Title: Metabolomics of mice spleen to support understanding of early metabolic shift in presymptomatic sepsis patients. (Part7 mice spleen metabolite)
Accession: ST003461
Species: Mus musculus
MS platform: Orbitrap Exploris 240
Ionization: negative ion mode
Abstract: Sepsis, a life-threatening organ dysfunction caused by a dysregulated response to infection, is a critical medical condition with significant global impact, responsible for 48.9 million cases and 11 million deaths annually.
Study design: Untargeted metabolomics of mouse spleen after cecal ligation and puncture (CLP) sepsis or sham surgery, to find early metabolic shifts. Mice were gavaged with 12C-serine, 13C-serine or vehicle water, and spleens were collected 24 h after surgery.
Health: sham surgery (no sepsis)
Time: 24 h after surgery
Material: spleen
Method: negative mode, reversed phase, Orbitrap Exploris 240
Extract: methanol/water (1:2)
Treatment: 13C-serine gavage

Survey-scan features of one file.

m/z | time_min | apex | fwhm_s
336.821 | 0.03 | 1.1e5 | 3
347.832 | 0.05 | 1.1e5 | 10
159.897 | 0.06 | 5.4e4 | 6
102.949 | 0.08 | 2.2e5 | 5
161.850 | 0.08 | 8.7e4 | 8
207.837 | 0.09 | 2.2e5 | 8
203.886 | 0.09 | 1.1e5 | 9
213.915 | 0.10 | 2.2e5 | 10
163.847 | 0.10 | 1.0e5 | 8
209.834 | 0.10 | 8.6e4 | 6
108.989 | 0.10 | 5.8e4 | 16
169.925 | 0.11 | 1.2e5 | 9
133.907 | 0.11 | 1.0e5 | 18
219.952 | 0.11 | 6.5e4 | 15
464.761 | 0.11 | 4.2e4 | 7
348.859 | 0.13 | 2.3e5 | 56
344.829 | 0.13 | 3.7e4 | 12
511.793 | 0.16 | 2.1e5 | 12
189.932 | 0.16 | 5.5e4 | 12
654.720 | 0.16 | 5.1e4 | 9
525.808 | 0.16 | 4.2e4 | 9
136.910 | 0.17 | 2.5e5 | 12
307.856 | 0.17 | 2.3e5 | 53
656.715 | 0.17 | 2.3e5 | 10
100.905 | 0.17 | 1.2e5 | 11
102.934 | 0.17 | 1.1e5 | 23
150.983 | 0.17 | 9.5e4 | 24
138.907 | 0.17 | 9.2e4 | 13
188.933 | 0.17 | 9.2e4 | 15
362.875 | 0.17 | 9.1e4 | 21
482.790 | 0.17 | 9.0e4 | 10
335.862 | 0.17 | 8.2e4 | 9
100.904 | 0.17 | 7.1e4 | 14
611.718 | 0.17 | 6.8e4 | 12
197.890 | 0.17 | 6.0e4 | 20
188.942 | 0.17 | 6.0e4 | 11
280.869 | 0.17 | 5.6e4 | 7
556.719 | 0.17 | 5.4e4 | 11
322.879 | 0.17 | 5.4e4 | 6
476.819 | 0.17 | 5.3e4 | 12
509.798 | 0.17 | 5.1e4 | 8
292.869 | 0.17 | 4.9e4 | 8
339.838 | 0.17 | 4.8e4 | 15
316.801 | 0.17 | 4.7e4 | 11
306.868 | 0.17 | 4.4e4 | 7
203.906 | 0.17 | 4.3e4 | 11
264.874 | 0.17 | 4.0e4 | 4
312.851 | 0.17 | 3.9e4 | 4
297.827 | 0.17 | 3.9e4 | 16
558.717 | 0.17 | 3.7e4 | 7
326.830 | 0.18 | 2.3e5 | 11
465.787 | 0.18 | 1.8e5 | 54
308.864 | 0.18 | 1.8e5 | 8
144.943 | 0.18 | 1.3e5 | 14
494.790 | 0.18 | 1.3e5 | 10
274.859 | 0.18 | 9.5e4 | 55
349.868 | 0.18 | 9.5e4 | 11
330.887 | 0.18 | 9.2e4 | 10
554.719 | 0.18 | 8.9e4 | 9
453.786 | 0.18 | 8.5e4 | 52
334.864 | 0.18 | 7.7e4 | 9
163.929 | 0.18 | 7.4e4 | 9
262.858 | 0.18 | 7.0e4 | 6
498.785 | 0.18 | 6.9e4 | 54
408.789 | 0.18 | 6.1e4 | 9
92.920 | 0.18 | 5.8e4 | 10
340.854 | 0.18 | 5.2e4 | 6
334.880 | 0.18 | 5.2e4 | 14
153.900 | 0.18 | 4.8e4 | 11
321.872 | 0.18 | 4.8e4 | 6
100.953 | 0.18 | 4.8e4 | 9
142.897 | 0.18 | 3.8e4 | 12
252.830 | 0.18 | 3.8e4 | 11
533.774 | 0.18 | 3.8e4 | 8
304.869 | 0.19 | 2.2e5 | 54
148.919 | 0.20 | 5.8e4 | 64
209.927 | 0.20 | 4.7e4 | 22
263.866 | 0.20 | 4.1e4 | 55
123.911 | 0.20 | 3.6e4 | 11
138.860 | 0.22 | 8.2e4 | 21
484.789 | 0.22 | 6.1e4 | 14
159.887 | 0.23 | 7.1e4 | 14
184.957 | 0.23 | 7.1e4 | 16
298.835 | 0.23 | 6.0e4 | 10
210.885 | 0.23 | 5.9e4 | 22
161.885 | 0.23 | 4.9e4 | 16
147.939 | 0.23 | 4.2e4 | 11
232.764 | 0.24 | 2.5e5 | 9
234.761 | 0.24 | 1.7e5 | 14
126.881 | 0.24 | 1.4e5 | 22
199.936 | 0.24 | 7.6e4 | 39
121.913 | 0.24 | 6.5e4 | 12
236.759 | 0.24 | 5.9e4 | 11
255.770 | 0.24 | 5.1e4 | 12
169.945 | 0.24 | 3.7e4 | 30
230.766 | 0.25 | 1.3e5 | 13
159.869 | 0.25 | 1.3e5 | 21
178.880 | 0.25 | 6.7e4 | 24
197.940 | 0.26 | 1.1e5 | 52
320.859 | 0.26 | 4.7e4 | 4
270.866 | 0.28 | 3.9e4 | 25
461.795 | 0.30 | 1.3e5 | 47
172.938 | 0.30 | 4.3e4 | 39
416.797 | 0.32 | 8.2e4 | 34
142.947 | 0.32 | 5.4e4 | 30
462.797 | 0.34 | 3.6e4 | 39
200.933 | 0.35 | 7.4e4 | 51
133.907 | 0.36 | 1.1e5 | 4
196.941 | 0.37 | 1.2e5 | 42
154.947 | 0.41 | 1.6e5 | 53
215.927 | 0.41 | 4.2e4 | 34
336.835 | 0.44 | 4.7e4 | 28
151.897 | 0.48 | 4.9e4 | 46
459.799 | 0.52 | 3.5e4 | 45
315.864 | 0.53 | 1.2e5 | 42
136.902 | 0.53 | 4.9e4 | 53
195.907 | 0.53 | 4.7e4 | 34
123.902 | 0.54 | 1.9e5 | 49
133.907 | 0.54 | 1.4e5 | 12
346.865 | 0.54 | 5.4e4 | 54
177.845 | 0.57 | 3.6e4 | 29
216.870 | 0.59 | 3.7e4 | 35
171.879 | 0.64 | 5.1e4 | 38
418.796 | 0.64 | 4.2e4 | 39
199.899 | 0.65 | 2.3e5 | 49
133.907 | 0.65 | 1.4e5 | 16
463.794 | 0.65 | 1.2e5 | 47
143.884 | 0.65 | 1.0e5 | 42
153.913 | 0.68 | 2.1e5 | 48
242.887 | 0.68 | 7.7e4 | 45
455.759 | 0.68 | 3.7e4 | 40
85.947 | 0.69 | 5.3e4 | 23
228.846 | 0.69 | 5.3e4 | 37
255.822 | 0.69 | 4.5e4 | 43
191.867 | 0.69 | 3.6e4 | 32
116.929 | 0.70 | 2.2e5 | 22
455.786 | 0.70 | 3.6e4 | 47
157.863 | 0.71 | 5.0e4 | 38
161.850 | 0.73 | 1.7e5 | 35
145.881 | 0.73 | 7.2e4 | 34
197.808 | 0.73 | 7.0e4 | 32
210.879 | 0.73 | 5.9e4 | 17
283.856 | 0.73 | 4.0e4 | 22
267.848 | 0.73 | 3.9e4 | 41
224.921 | 0.73 | 3.6e4 | 39
187.874 | 0.74 | 2.2e5 | 35
163.847 | 0.74 | 2.0e5 | 38
129.936 | 0.74 | 1.9e5 | 28
129.867 | 0.74 | 1.5e5 | 42
209.834 | 0.74 | 1.5e5 | 41
238.875 | 0.74 | 1.2e5 | 33
213.873 | 0.74 | 1.1e5 | 34
123.878 | 0.74 | 1.1e5 | 33
91.912 | 0.74 | 9.7e4 | 60
173.926 | 0.74 | 8.6e4 | 16
165.844 | 0.74 | 7.3e4 | 27
265.890 | 0.74 | 7.1e4 | 25
257.819 | 0.74 | 4.8e4 | 36
159.860 | 0.74 | 3.5e4 | 36
189.871 | 0.75 | 1.5e5 | 43
223.902 | 0.75 | 1.5e5 | 46
148.879 | 0.75 | 9.2e4 | 41
230.843 | 0.75 | 4.5e4 | 24
119.907 | 0.75 | 3.7e4 | 12
252.916 | 0.79 | 9.3e4 | 43
293.885 | 0.79 | 8.3e4 | 32
169.907 | 0.83 | 7.7e4 | 45
208.935 | 0.85 | 3.6e4 | 17
352.853 | 0.86 | 7.6e4 | 35
275.918 | 0.86 | 7.5e4 | 27
103.920 | 0.86 | 5.8e4 | 46
240.872 | 0.86 | 5.3e4 | 30
500.784 | 0.86 | 4.5e4 | 35
309.856 | 0.86 | 4.5e4 | 47
136.910 | 0.91 | 2.5e5 | 9
239.903 | 0.91 | 2.5e5 | 12
344.866 | 0.91 | 2.4e5 | 6
126.881 | 0.91 | 2.4e5 | 6
334.838 | 0.91 | 1.3e5 | 7
326.830 | 0.91 | 1.2e5 | 6
133.907 | 0.91 | 1.1e5 | 10
197.890 | 0.91 | 9.3e4 | 6
189.858 | 0.91 | 8.9e4 | 6
153.900 | 0.91 | 8.5e4 | 6
138.907 | 0.91 | 7.9e4 | 10
308.864 | 0.91 | 7.8e4 | 6
349.868 | 0.91 | 7.6e4 | 8
246.965 | 0.91 | 7.2e4 | 8
215.926 | 0.91 | 6.9e4 | 6
92.920 | 0.91 | 6.3e4 | 6
161.926 | 0.91 | 5.7e4 | 18
336.835 | 0.91 | 5.4e4 | 7
212.882 | 0.91 | 5.3e4 | 9
163.929 | 0.91 | 5.1e4 | 6
339.838 | 0.91 | 5.1e4 | 6
207.919 | 0.91 | 5.1e4 | 7
232.764 | 0.91 | 5.0e4 | 7
258.916 | 0.91 | 4.8e4 | 5
159.894 | 0.91 | 4.8e4 | 20
138.860 | 0.91 | 4.6e4 | 7
